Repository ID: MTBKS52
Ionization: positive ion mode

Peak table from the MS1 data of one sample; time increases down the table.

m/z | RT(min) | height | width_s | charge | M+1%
326.878 | 17.75 | 1.5e1 | 3 | - | -
229.144 | 17.75 | 1.3e1 | 5 | - | -
550.521 | 17.76 | 3.9e1 | 8 | - | -
482.456 | 17.76 | 2.0e1 | 5 | - | -
562.534 | 17.77 | 3.8e1 | 8 | - | -
591.549 | 17.77 | 3.3e1 | 3 | - | -
538.529 | 17.77 | 3.1e1 | 5 | - | -
623.625 | 17.77 | 2.6e1 | 4 | - | -
569.586 | 17.77 | 1.7e1 | 3 | - | -
480.454 | 17.77 | 1.3e1 | 3 | - | -
632.610 | 17.78 | 4.2e1 | 3 | - | -
624.640 | 17.78 | 4.1e1 | 7 | - | -
576.549 | 17.78 | 3.8e1 | 3 | - | -
582.596 | 17.78 | 3.5e1 | 4 | - | -
217.104 | 17.78 | 2.9e1 | 6 | - | -
522.501 | 17.78 | 2.9e1 | 5 | - | -
518.467 | 17.78 | 1.7e1 | 6 | - | -
610.629 | 17.78 | 3.3e1 | 3 | - | -
551.527 | 17.78 | 2.5e1 | 3 | - | -
689.653 | 17.79 | 2.1e1 | 6 | - | -
619.593 | 17.80 | 2.4e1 | 6 | - | -
668.648 | 17.82 | 2.2e1 | 5 | - | -
244.888 | 17.83 | 4.1e1 | 2 | - | -
178.989 | 17.83 | 3.5e1 | 4 | - | -
475.722 | 17.83 | 4.3e1 | 4 | - | -
446.727 | 17.85 | 3.2e1 | 4 | - | -
562.666 | 17.86 | 1.6e1 | 3 | - | -
353.837 | 17.87 | 2.8e1 | 5 | - | -
139.468 | 17.87 | 2.0e1 | 5 | - | -
245.869 | 17.88 | 4.2e1 | 3 | - | -
479.718 | 17.88 | 2.7e1 | 4 | - | -
411.758 | 17.88 | 1.4e1 | 4 | - | -
127.969 | 17.89 | 1.5e1 | 6 | - | -
133.928 | 17.89 | 2.1e1 | 4 | - | -
294.863 | 17.89 | 2.0e1 | 7 | - | -
153.988 | 17.90 | 2.5e1 | 6 | - | -
109.973 | 17.90 | 1.2e1 | 6 | - | -
460.744 | 17.91 | 7.1e0 | 3 | - | -
110.970 | 17.92 | 6.8e0 | 4 | - | -
262.859 | 17.93 | 3.2e1 | 4 | - | -
277.866 | 17.93 | 2.1e1 | 5 | - | -
375.792 | 17.93 | 2.1e1 | 7 | - | -
109.020 | 17.93 | 1.9e1 | 5 | - | -
127.455 | 17.94 | 1.7e1 | 6 | - | -
131.975 | 17.94 | 1.6e1 | 4 | - | -
642.657 | 17.94 | 1.4e1 | 4 | - | -
136.465 | 17.94 | 1.0e1 | 2 | - | -
178.990 | 17.94 | 7.6e0 | 4 | - | -
291.856 | 17.94 | 1.8e1 | 4 | - | -
187.960 | 17.94 | 1.7e1 | 7 | - | -
110.520 | 17.95 | 3.9e1 | 14 | - | -
144.980 | 17.95 | 2.6e1 | 3 | - | -
117.935 | 17.95 | 2.3e1 | 4 | - | -
138.990 | 17.95 | 2.3e1 | 7 | - | -
451.786 | 17.95 | 2.1e1 | 5 | - | -
109.022 | 17.95 | 1.6e1 | 10 | - | -
278.902 | 17.95 | 9.9e0 | 5 | - | -
376.793 | 17.95 | 7.1e0 | 5 | - | -
146.977 | 17.96 | 3.3e1 | 7 | - | -
102.012 | 17.96 | 7.1e0 | 5 | - | -
140.963 | 17.97 | 2.9e1 | 4 | - | -
111.518 | 17.97 | 2.0e1 | 3 | - | -
185.929 | 17.97 | 1.9e1 | 3 | - | -
208.424 | 17.97 | 9.1e0 | 5 | - | -
180.992 | 17.98 | 2.2e1 | 4 | - | -
264.876 | 17.98 | 1.7e1 | 4 | - | -
153.951 | 17.98 | 1.1e1 | 4 | - | -
102.506 | 17.99 | 5.1e0 | 5 | - | -
148.474 | 18.00 | 1.4e1 | 7 | - | -
365.800 | 18.00 | 1.2e1 | 4 | - | -
122.957 | 18.00 | 4.1e0 | 4 | - | -
183.986 | 18.00 | 2.6e1 | 7 | - | -
300.895 | 18.00 | 2.2e1 | 8 | - | -
277.876 | 18.00 | 1.6e1 | 5 | - | -
478.708 | 18.00 | 1.0e1 | 4 | - | -
712.598 | 18.00 | 5.2e0 | 5 | - | -
115.965 | 18.01 | 3.4e1 | 4 | - | -
334.804 | 18.01 | 8.3e0 | 5 | - | -
244.874 | 18.02 | 3.0e1 | 9 | - | -
525.709 | 18.02 | 2.0e1 | 5 | - | -
199.989 | 18.03 | 2.1e1 | 6 | - | -
100.008 | 18.03 | 1.0e1 | 4 | - | -
134.477 | 18.03 | 5.1e0 | 3 | - | -
185.920 | 18.04 | 1.2e1 | 3 | - | -
526.699 | 18.04 | 6.1e0 | 4 | - | -
127.453 | 18.05 | 1.8e1 | 5 | - | -
480.721 | 18.05 | 3.5e1 | 7 | - | -
292.864 | 18.05 | 4.1e0 | 4 | - | -
259.396 | 18.05 | 3.0e0 | 4 | - | -
415.754 | 18.06 | 7.1e0 | 3 | - | -
100.928 | 18.06 | 4.1e0 | 6 | - | -
176.979 | 18.07 | 1.6e1 | 5 | - | -
414.759 | 18.07 | 1.1e1 | 7 | - | -
330.805 | 18.07 | 8.1e0 | 6 | - | -
509.717 | 18.08 | 3.2e1 | 10 | - | -
184.988 | 18.08 | 2.8e1 | 3 | - | -
153.949 | 18.08 | 9.1e0 | 4 | - | -
163.987 | 18.09 | 4.1e0 | 4 | - | -
265.853 | 18.09 | 3.1e0 | 6 | - | -
318.795 | 18.10 | 4.0e1 | 13 | - | -
414.740 | 18.10 | 1.4e1 | 8 | - | -
407.794 | 18.10 | 1.0e1 | 3 | - | -
187.960 | 18.10 | 7.1e0 | 4 | - | -
671.644 | 18.11 | 8.3e0 | 6 | - | -
600.630 | 18.11 | 4.1e0 | 5 | - | -
101.965 | 18.11 | 3.0e0 | 3 | - | -
126.971 | 18.11 | 2.0e1 | 4 | - | -
109.022 | 18.11 | 1.5e1 | 2 | - | -
165.982 | 18.11 | 7.7e0 | 4 | - | -
338.843 | 18.12 | 1.3e1 | 5 | - | -
398.751 | 18.12 | 1.0e1 | 6 | - | -
101.961 | 18.12 | 7.1e0 | 4 | - | -
247.869 | 18.13 | 2.3e1 | 7 | - | -
238.370 | 18.13 | 1.4e1 | 4 | - | -
289.892 | 18.13 | 1.3e1 | 4 | - | -
286.890 | 18.13 | 1.0e1 | 4 | - | -
172.959 | 18.13 | 6.2e0 | 3 | - | -
566.713 | 18.13 | 6.1e0 | 4 | - | -
364.789 | 18.14 | 1.2e1 | 6 | - | -
276.896 | 18.15 | 2.9e1 | 8 | - | -
305.899 | 18.15 | 2.2e1 | 4 | - | -
130.010 | 18.15 | 7.1e0 | 4 | - | -
135.945 | 18.15 | 6.1e0 | 5 | - | -
100.016 | 18.16 | 5.1e0 | 6 | - | -
100.509 | 18.17 | 2.3e1 | 8 | - | -
184.987 | 18.17 | 2.1e1 | 4 | - | -
131.974 | 18.17 | 2.0e1 | 10 | - | -
410.783 | 18.17 | 1.0e1 | 8 | - | -
114.726 | 18.17 | 3.7e0 | 4 | - | -
111.524 | 18.18 | 1.0e1 | 4 | - | -
113.859 | 18.18 | 4.1e0 | 7 | - | -
291.865 | 18.19 | 1.5e1 | 5 | - | -
151.947 | 18.19 | 8.1e0 | 5 | - | -
152.990 | 18.20 | 8.1e0 | 4 | - | -
260.874 | 18.21 | 1.6e1 | 5 | - | -
270.895 | 18.21 | 9.1e0 | 4 | - | -
195.919 | 18.21 | 6.1e0 | 3 | - | -
364.797 | 18.22 | 1.1e1 | 3 | - | -
125.971 | 18.22 | 9.7e0 | 4 | - | -
112.018 | 18.22 | 1.3e1 | 4 | - | -
101.510 | 18.22 | 4.1e0 | 6 | - | -
156.968 | 18.23 | 1.7e1 | 6 | - | -
513.806 | 18.23 | 7.1e0 | 5 | - | -
184.990 | 18.24 | 1.6e1 | 5 | - | -
242.892 | 18.24 | 8.1e0 | 3 | - | -
180.985 | 18.24 | 8.1e0 | 4 | - | -
259.893 | 18.26 | 2.6e1 | 4 | - | -
126.975 | 18.26 | 1.3e1 | 8 | - | -
247.867 | 18.26 | 1.2e1 | 5 | - | -
412.743 | 18.26 | 4.1e0 | 4 | - | -
154.991 | 18.27 | 3.8e1 | 5 | - | -
414.748 | 18.27 | 7.1e0 | 3 | - | -
135.943 | 18.27 | 6.1e0 | 4 | - | -
448.765 | 18.27 | 3.0e0 | 5 | - | -
171.995 | 18.27 | 1.2e1 | 2 | - | -
304.888 | 18.30 | 2.5e1 | 4 | - | -
112.959 | 18.30 | 1.9e1 | 3 | - | -
193.920 | 18.30 | 1.6e1 | 6 | - | -
217.867 | 18.30 | 9.1e0 | 4 | - | -
642.613 | 18.30 | 3.0e0 | 4 | - | -
256.888 | 18.31 | 1.9e1 | 4 | - | -
453.793 | 18.32 | 1.7e1 | 3 | - | -
140.961 | 18.32 | 1.6e1 | 7 | - | -
238.949 | 18.32 | 3.7e0 | 2 | - | -
512.822 | 18.33 | 1.2e1 | 4 | - | -
103.958 | 18.33 | 6.1e0 | 5 | - | -
116.972 | 18.33 | 5.1e0 | 4 | - | -
288.888 | 18.33 | 3.0e0 | 6 | - | -
154.975 | 18.34 | 3.3e1 | 6 | - | -
111.973 | 18.34 | 2.9e1 | 5 | - | -
481.722 | 18.34 | 8.1e0 | 4 | - | -
135.949 | 18.36 | 1.4e1 | 7 | - | -
453.771 | 18.37 | 1.4e1 | 4 | - | -
236.934 | 18.37 | 9.1e0 | 7 | - | -
100.932 | 18.38 | 1.1e1 | 5 | - | -
235.866 | 18.38 | 8.1e0 | 4 | - | -
176.975 | 18.39 | 5.1e0 | 7 | - | -
103.954 | 18.39 | 3.0e0 | 4 | - | -
149.964 | 18.40 | 1.4e1 | 5 | - | -
262.861 | 18.40 | 1.4e1 | 6 | - | -
156.971 | 18.41 | 1.3e1 | 3 | - | -
140.999 | 18.41 | 1.2e1 | 4 | - | -
193.925 | 18.42 | 1.4e1 | 8 | - | -
146.933 | 18.42 | 1.4e1 | 6 | - | -
155.973 | 18.42 | 7.1e0 | 5 | - | -
540.699 | 18.42 | 3.0e0 | 4 | - | -
112.012 | 18.43 | 1.1e1 | 2 | - | -
451.766 | 18.43 | 7.1e0 | 5 | - | -
287.890 | 18.45 | 2.3e1 | 5 | - | -
160.963 | 18.45 | 6.1e0 | 4 | - | -
116.950 | 18.45 | 5.0e0 | 2 | - | -
241.887 | 18.46 | 2.4e1 | 3 | - | -
244.875 | 18.46 | 1.2e1 | 10 | - | -
288.890 | 18.47 | 6.1e0 | 4 | - | -
118.942 | 18.48 | 2.9e1 | 12 | - | -
111.971 | 18.48 | 2.2e1 | 6 | - | -
141.854 | 18.49 | 4.1e0 | 4 | - | -
154.963 | 18.50 | 1.5e1 | 5 | - | -
409.783 | 18.50 | 3.0e0 | 5 | - | -
156.969 | 18.51 | 9.8e0 | 2 | - | -
128.030 | 18.52 | 3.0e0 | 3 | - | -
208.945 | 18.52 | 3.0e0 | 8 | - | -
193.921 | 18.53 | 2.3e1 | 2 | - | -
110.016 | 18.53 | 5.1e0 | 4 | - | -
111.967 | 18.54 | 1.3e1 | 9 | - | -
140.952 | 18.54 | 7.4e0 | 3 | - | -
124.960 | 18.54 | 4.1e0 | 7 | - | -
163.944 | 18.55 | 1.3e1 | 7 | - | -
159.967 | 18.55 | 3.6e1 | 11 | - | -
118.946 | 18.56 | 3.5e1 | 7 | - | -
275.891 | 18.58 | 1.1e1 | 4 | - | -
111.029 | 18.58 | 6.8e0 | 4 | - | -
139.963 | 18.59 | 4.0e1 | 9 | - | -
336.862 | 18.59 | 5.1e0 | 5 | - | -
287.890 | 18.60 | 1.2e1 | 4 | - | -
117.937 | 18.61 | 3.0e1 | 27 | - | -
114.968 | 18.61 | 2.3e1 | 9 | - | -
137.968 | 18.61 | 7.5e0 | 9 | - | -
363.793 | 18.62 | 1.2e1 | 5 | - | -
297.083 | 18.63 | 5.1e0 | 8 | - | -
116.945 | 18.64 | 6.1e0 | 4 | - | -
100.511 | 18.64 | 3.0e0 | 6 | - | -
163.936 | 18.65 | 1.7e1 | 4 | - | -
145.958 | 18.65 | 1.5e1 | 5 | - | -
128.035 | 18.66 | 4.1e0 | 5 | - | -
135.946 | 18.67 | 3.1e1 | 6 | - | -
152.964 | 18.67 | 3.0e0 | 4 | - | -
139.024 | 18.68 | 5.1e0 | 9 | - | -
258.887 | 18.69 | 3.7e1 | 4 | - | -
408.786 | 18.71 | 1.8e1 | 6 | - | -
147.950 | 18.71 | 4.0e0 | 3 | - | -
146.940 | 18.71 | 2.1e1 | 21 | - | -
263.872 | 18.72 | 1.7e1 | 5 | - | -
244.869 | 18.73 | 5.1e0 | 4 | - | -
179.071 | 18.74 | 4.1e0 | 5 | - | -
145.931 | 18.75 | 4.2e1 | 12 | - | -
453.786 | 18.75 | 8.1e0 | 3 | - | -
131.973 | 18.75 | 5.5e0 | 12 | - | -
108.960 | 18.76 | 3.0e0 | 4 | - | -
154.964 | 18.76 | 1.5e1 | 5 | - | -
158.005 | 18.76 | 7.1e0 | 5 | - | -
156.969 | 18.77 | 1.4e1 | 4 | - | -
186.955 | 18.78 | 3.6e1 | 5 | - | -
258.882 | 18.79 | 3.1e1 | 3 | - | -
176.974 | 18.80 | 4.1e0 | 5 | - | -
182.963 | 18.81 | 1.2e1 | 4 | - | -
163.100 | 18.82 | 4.1e0 | 3 | - | -
111.972 | 18.84 | 7.1e0 | 6 | - | -
303.883 | 18.85 | 1.2e1 | 10 | - | -
115.973 | 18.85 | 1.0e1 | 3 | - | -
115.931 | 18.85 | 3.0e0 | 4 | - | -
159.968 | 18.87 | 2.2e1 | 9 | - | -
116.952 | 18.87 | 7.1e0 | 2 | - | -
258.885 | 18.88 | 2.5e1 | 12 | - | -
111.965 | 18.88 | 5.0e0 | 3 | - | -
147.954 | 18.88 | 3.0e0 | 5 | - | -
154.959 | 18.89 | 5.1e0 | 5 | - | -
141.857 | 18.90 | 4.1e0 | 4 | - | -
106.990 | 18.90 | 4.1e0 | 9 | - | -
163.942 | 18.93 | 1.7e1 | 11 | - | -
186.960 | 18.93 | 3.6e1 | 7 | - | -
195.922 | 18.93 | 7.4e0 | 5 | - | -
156.964 | 18.95 | 9.0e0 | 3 | - | -
111.026 | 18.95 | 5.1e0 | 7 | - | -
246.868 | 18.96 | 1.7e1 | 7 | - | -
512.809 | 18.96 | 7.1e0 | 3 | - | -
105.956 | 18.97 | 3.0e0 | 3 | - | -
107.953 | 18.98 | 1.8e1 | 3 | - | -
223.070 | 18.98 | 5.1e0 | 4 | - | -
100.935 | 18.98 | 1.5e1 | 4 | - | -
241.888 | 18.98 | 1.3e1 | 10 | - | -
159.971 | 18.99 | 1.5e1 | 7 | - | -
241.880 | 18.99 | 1.1e1 | 4 | - | -
156.957 | 18.99 | 6.1e0 | 3 | - | -
101.966 | 19.02 | 7.1e0 | 4 | - | -
111.970 | 19.02 | 6.1e0 | 8 | - | -
130.965 | 19.03 | 3.2e1 | 3 | - | -
100.931 | 19.03 | 1.6e1 | 3 | - | -
107.949 | 19.04 | 1.6e1 | 4 | - | -
154.970 | 19.04 | 9.1e0 | 5 | - | -
149.041 | 19.04 | 7.1e0 | 7 | - | -
262.860 | 19.04 | 1.5e1 | 5 | - | -
142.597 | 19.04 | 3.0e0 | 3 | - | -
147.963 | 19.04 | 3.0e0 | 5 | - | -
391.280 | 19.05 | 6.1e0 | 4 | - | -
102.011 | 19.05 | 4.1e0 | 6 | - | -
135.945 | 19.08 | 3.5e1 | 22 | - | -
142.965 | 19.08 | 2.6e1 | 3 | - | -
139.023 | 19.08 | 6.1e0 | 11 | - | -
193.919 | 19.09 | 7.1e0 | 3 | - | -
117.937 | 19.09 | 3.9e1 | 30 | - | -
258.884 | 19.09 | 2.0e1 | 4 | - | -
163.942 | 19.10 | 2.7e1 | 4 | - | -
161.065 | 19.10 | 3.0e0 | 4 | - | -
107.952 | 19.11 | 1.7e1 | 9 | - | -
106.986 | 19.11 | 6.1e0 | 5 | - | -
139.960 | 19.14 | 1.2e1 | 4 | - | -
111.968 | 19.14 | 4.1e0 | 7 | - | -
135.949 | 19.15 | 3.4e1 | 7 | - | -
115.939 | 19.15 | 4.4e0 | 5 | - | -
186.962 | 19.16 | 3.1e1 | 3 | - | -
163.942 | 19.18 | 2.3e1 | 17 | - | -
163.096 | 19.18 | 8.1e0 | 8 | - | -
100.932 | 19.20 | 1.3e1 | 5 | - | -
114.971 | 19.20 | 1.2e1 | 5 | - | -
137.966 | 19.20 | 6.1e0 | 4 | - | -
117.937 | 19.21 | 2.9e1 | 4 | - | -
112.966 | 19.21 | 4.5e0 | 6 | - | -
195.907 | 19.22 | 1.0e1 | 5 | - | -
140.957 | 19.22 | 5.1e0 | 5 | - | -
182.982 | 19.23 | 1.6e1 | 4 | - | -
164.940 | 19.24 | 3.0e0 | 5 | - | -
139.966 | 19.25 | 2.4e1 | 14 | - | -
135.946 | 19.26 | 2.9e1 | 6 | - | -
304.895 | 19.26 | 6.1e0 | 3 | - | -
106.994 | 19.27 | 5.1e0 | 4 | - | -
135.946 | 19.28 | 2.9e1 | 6 | - | -
114.073 | 19.28 | 3.0e0 | 8 | - | -
303.884 | 19.30 | 1.3e1 | 2 | - | -
186.957 | 19.31 | 3.8e1 | 8 | - | -
157.999 | 19.31 | 4.1e0 | 4 | - | -
408.772 | 19.32 | 1.1e1 | 3 | - | -
195.916 | 19.32 | 7.1e0 | 3 | - | -
130.008 | 19.33 | 3.0e0 | 4 | - | -
163.096 | 19.34 | 7.1e0 | 4 | - | -
184.965 | 19.34 | 6.1e0 | 6 | - | -
118.944 | 19.35 | 3.7e1 | 7 | - | -
111.980 | 19.35 | 5.1e0 | 3 | - | -
258.885 | 19.38 | 1.6e1 | 5 | - | -
147.055 | 19.39 | 3.0e0 | 4 | - | -
262.855 | 19.43 | 9.1e0 | 4 | - | -
276.896 | 19.43 | 7.1e0 | 4 | - | -
146.942 | 19.44 | 1.1e1 | 3 | - | -
156.969 | 19.44 | 7.1e0 | 6 | - | -
